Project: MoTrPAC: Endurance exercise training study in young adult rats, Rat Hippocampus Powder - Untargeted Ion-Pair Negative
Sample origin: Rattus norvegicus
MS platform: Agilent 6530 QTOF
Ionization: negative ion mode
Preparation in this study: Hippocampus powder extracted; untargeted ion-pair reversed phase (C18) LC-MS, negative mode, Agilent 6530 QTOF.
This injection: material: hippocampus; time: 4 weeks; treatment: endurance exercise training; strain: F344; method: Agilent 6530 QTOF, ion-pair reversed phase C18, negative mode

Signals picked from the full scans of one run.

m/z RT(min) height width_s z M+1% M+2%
573.312 14.36 2.9e3 9 1 45 -
928.399 14.36 2.6e3 6 - - -
697.449 14.36 2.5e3 7 1 53 -
567.311 14.36 2.1e3 5 1 57 -
433.131 14.36 1.8e3 7 - - -
787.590 14.36 1.7e3 5 1 78 -
440.195 14.36 1.5e3 6 - - -
365.072 14.38 4.6e3 7 1 36 -
722.471 14.38 4.4e3 6 - - -
626.393 14.38 3.2e3 7 1 57 -
871.610 14.38 2.7e3 6 1 62 -
953.564 14.38 2.2e3 7 1 57 -
363.124 14.38 1.9e3 6 - - -
930.692 14.38 1.5e3 5 - - -
1121.041 14.38 1.4e3 12 - - -
708.452 14.40 2.4e3 6 1 47 -
629.277 14.40 1.9e3 5 - - -
546.313 14.40 1.8e3 6 - - -
747.439 14.40 1.7e3 9 - - -
519.309 14.40 1.6e3 7 - - -
527.336 14.40 1.4e3 9 - - -
701.453 14.40 1.4e3 9 - - -
729.498 14.40 1.1e3 5 - - -
585.289 14.41 6.0e3 8 - - -
580.350 14.41 2.1e3 7 - - -
670.417 14.41 1.9e3 6 - - -
1011.755 14.41 1.8e3 7 1 71 -
873.424 14.41 1.4e3 5 - - -
727.586 14.41 1.3e3 9 - - -
1145.037 14.41 1.2e3 6 - - -
762.530 14.41 1.1e3 5 - - -
775.471 14.43 4.8e3 9 1 52 -
702.440 14.43 4.2e3 6 1 48 51
787.487 14.43 3.6e3 5 - - -
598.309 14.43 3.4e3 7 - - -
808.215 14.43 3.1e3 4 - - -
981.022 14.43 1.8e3 10 - - -
1106.053 14.43 1.7e3 10 - - -
1130.056 14.43 1.6e3 10 - - -
1169.041 14.43 1.5e3 10 - - -
1167.039 14.43 1.5e3 10 - - -
1123.036 14.43 1.4e3 10 - - -
1112.047 14.43 1.4e3 27 1 89 -
1085.038 14.43 1.3e3 8 - - -
1179.035 14.43 1.3e3 8 - - -
996.032 14.43 1.3e3 22 - - -
1163.037 14.43 1.2e3 6 - - -
1177.052 14.43 1.2e3 9 - - -
379.157 14.43 1.1e3 4 - - -
1137.045 14.43 1.1e3 12 - - -
971.024 14.43 1.1e3 11 - - -
1029.034 14.43 1.1e3 9 - - -
496.308 14.45 3.6e3 7 - - -
801.982 14.45 3.3e3 5 - - -
382.129 14.45 3.2e3 7 - - -
581.354 14.45 2.9e3 8 - - -
537.325 14.45 2.6e3 6 - - -
484.277 14.45 2.3e3 10 1 45 -
477.304 14.45 2.2e3 5 - - -
1195.037 14.45 1.8e3 7 - - -
1188.054 14.45 1.8e3 10 - - -
1080.043 14.45 1.7e3 5 - - -
1082.043 14.45 1.7e3 11 1 59 -
1158.056 14.45 1.5e3 11 - - -
1171.043 14.45 1.5e3 17 1 96 97
1049.023 14.45 1.4e3 22 1 92 -
757.460 14.45 1.4e3 5 - - -
1091.032 14.45 1.4e3 7 - - -
1141.042 14.45 1.4e3 9 - - -
1056.044 14.45 1.4e3 6 - - -
1175.040 14.45 1.3e3 10 - - -
1087.036 14.45 1.3e3 10 1 105 -
501.277 14.45 1.3e3 6 - - -
1108.048 14.45 1.3e3 10 - - -
1151.042 14.45 1.3e3 9 1 103 -
493.332 14.45 1.3e3 6 - - -
675.366 14.45 1.3e3 5 - - -
1147.045 14.45 1.2e3 11 - - -
1048.039 14.45 1.2e3 9 - - -
407.264 14.45 1.2e3 10 - - -
1004.038 14.45 1.1e3 5 - - -
976.043 14.45 1.1e3 8 - - -
499.279 14.48 3.1e3 6 - - -
475.318 14.48 2.2e3 5 - - -
1092.048 14.48 1.8e3 10 - - -
1136.047 14.48 1.8e3 9 - - -
1098.040 14.48 1.7e3 9 1 80 -
1166.044 14.48 1.7e3 6 - - -
1194.053 14.48 1.6e3 10 - - -
1154.049 14.48 1.6e3 12 1 88 -
1060.040 14.48 1.5e3 10 - - -
1110.046 14.48 1.5e3 17 - - -
1014.040 14.48 1.5e3 10 - - -
1198.060 14.48 1.4e3 10 - - -
1076.042 14.48 1.4e3 10 - - -
1028.038 14.48 1.4e3 9 - - -
1107.027 14.48 1.4e3 23 - - -
1132.043 14.48 1.4e3 9 - - -
998.034 14.48 1.3e3 7 - - -
1119.028 14.48 1.3e3 11 - - -
990.036 14.48 1.2e3 6 - - -
1053.031 14.48 1.2e3 8 - - -
1019.025 14.48 1.1e3 15 - - -
1046.030 14.50 1.9e3 23 - - -
1084.037 14.50 1.7e3 23 - - -
1006.029 14.50 1.7e3 19 - - -
1150.045 14.50 1.5e3 11 - - -
1022.037 14.50 1.3e3 8 - - -
1002.030 14.50 1.3e3 19 - - -
1032.015 14.50 1.2e3 5 - - -
1093.017 14.50 1.1e3 13 - - -
1162.027 14.51 2.0e3 17 - - -
1148.038 14.51 1.7e3 22 - - -
1079.010 14.51 1.4e3 8 - - -
1105.011 14.51 1.3e3 6 - - -
967.007 14.51 1.3e3 5 - - -
1004.021 14.51 1.1e3 12 - - -
1089.012 14.51 1.1e3 4 - - -
1149.021 14.53 1.9e3 6 - - -
1144.029 14.53 1.8e3 14 - - -
1136.026 14.53 1.7e3 18 - - -
1187.028 14.53 1.4e3 8 - - -
558.284 14.53 1.3e3 4 - - -
1026.022 14.53 1.3e3 6 - - -
1129.014 14.53 1.2e3 6 - - -
1189.013 14.53 1.2e3 6 - - -
1177.032 14.53 1.1e3 9 - - -
1138.020 14.55 1.8e3 6 - - -
1125.024 14.55 1.4e3 16 - - -
1106.036 14.55 1.4e3 16 - - -
1108.022 14.55 1.3e3 4 - - -
994.008 14.55 1.3e3 10 - - -
1145.016 14.55 1.1e3 9 - - -
1066.019 14.56 1.8e3 5 - - -
1164.026 14.56 1.5e3 8 - - -
1030.027 14.56 1.5e3 16 - - -
986.011 14.56 1.3e3 6 - - -
1016.012 14.56 1.2e3 4 - - -
1174.046 14.58 1.9e3 25 - - -
994.031 14.58 1.7e3 17 - - -
1052.017 14.58 1.5e3 17 - - -
1152.040 14.58 1.4e3 13 - - -
1118.039 14.58 1.4e3 13 - - -
1190.032 14.58 1.4e3 5 - - -
1024.029 14.58 1.2e3 16 - - -
1181.036 14.58 1.2e3 8 - - -
389.309 14.60 4.3e3 21 - - -
889.536 14.60 2.9e3 4 1 44 -
484.278 14.60 2.8e3 9 - - -
760.433 14.60 2.6e3 7 1 58 -
477.307 14.60 2.3e3 4 - - -
1115.651 14.60 1.8e3 4 - - -
801.484 14.60 1.6e3 4 - - -
1020.018 14.60 1.6e3 14 1 69 -
600.342 14.60 1.5e3 4 - - -
1096.028 14.60 1.5e3 14 - - -
1102.034 14.60 1.5e3 8 - - -
1166.045 14.60 1.3e3 13 - - -
1008.028 14.60 1.3e3 14 - - -
1073.023 14.60 1.3e3 10 - - -
572.312 14.61 5.5e3 13 1 42 -
936.538 14.61 4.8e3 7 1 62 -
892.512 14.61 4.0e3 7 - - -
643.363 14.61 3.8e3 4 - - -
1026.599 14.61 3.2e3 7 - - -
543.367 14.61 3.0e3 4 - - -
804.459 14.61 3.0e3 6 - - -
609.383 14.61 2.3e3 4 - - -
934.568 14.61 2.0e3 4 - - -
1158.039 14.61 1.8e3 9 - - -
1164.049 14.61 1.7e3 17 - - -
1124.038 14.61 1.6e3 12 - - -
1168.039 14.61 1.5e3 12 - - -
497.308 14.61 1.4e3 4 - - -
512.310 14.61 1.4e3 11 - - -
1185.037 14.61 1.1e3 8 - - -
837.521 14.63 3.4e3 7 1 62 -
848.483 14.63 3.3e3 7 - - -
687.391 14.63 3.2e3 7 - - -
623.343 14.63 3.0e3 7 - - -
1082.634 14.63 2.9e3 8 1 62 -
1170.683 14.63 2.8e3 6 1 49 -
881.547 14.63 2.7e3 7 - - -
900.051 14.63 2.7e3 6 - - -
584.331 14.63 2.6e3 4 - - -
845.510 14.63 2.1e3 4 - - -
493.333 14.63 1.9e3 9 - - -
505.344 14.63 1.8e3 10 - - -
468.283 14.63 1.8e3 28 - - -
475.174 14.63 1.7e3 8 - - -
1123.683 14.63 1.7e3 8 - - -
1154.035 14.63 1.7e3 12 - - -
394.172 14.63 1.6e3 9 - - -
391.290 14.63 1.6e3 10 - - -
1079.658 14.63 1.6e3 7 - - -
1167.707 14.63 1.6e3 12 - - -
775.447 14.63 1.5e3 6 - - -
925.573 14.63 1.5e3 7 - - -
1176.045 14.63 1.5e3 10 - - -
1138.041 14.63 1.4e3 11 - - -
